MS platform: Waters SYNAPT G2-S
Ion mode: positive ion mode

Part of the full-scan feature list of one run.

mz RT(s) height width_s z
759.206 593 1.2e3 17 -
263.100 593 9.3e2 8 -
760.204 593 9.6e2 22 -
235.056 601 2.1e4 181 -
263.100 601 9.4e2 5 -
336.094 603 1.6e3 4 -
161.042 604 1.2e3 4 -
129.034 604 1.1e3 2 -
237.055 605 1.1e3 10 -
685.190 606 9.1e2 10 -
523.327 606 1.2e3 5 1
212.090 617 9.1e2 15 -
256.959 624 4.0e3 24 -
98.974 626 1.4e4 28 -
427.067 627 4.4e3 25 1
409.057 627 2.0e3 25 1
445.077 627 1.2e3 26 -
348.987 627 9.2e2 14 -
158.993 627 2.9e3 26 -
139.999 629 4.0e3 27 -
251.022 629 4.6e3 30 -
297.141 629 1.1e3 29 -
311.040 630 1.6e3 29 -
349.105 632 1.1e3 15 -
758.206 634 1.1e3 6 -
361.086 643 9.3e2 18 -
321.754 644 9.6e2 2 -
251.029 647 1.5e3 4 -
411.101 647 9.5e2 7 -
149.024 658 2.5e3 65 -
336.092 664 1.8e3 70 -
685.187 669 1.1e3 3 -
684.190 670 1.0e3 8 -
346.172 671 1.4e3 41 1
251.029 671 2.5e3 41 -
411.102 671 1.4e3 2 -
237.053 673 9.4e2 11 -
300.235 673 1.1e3 1 -
759.205 675 9.3e2 22 -
324.188 678 1.0e3 6 -
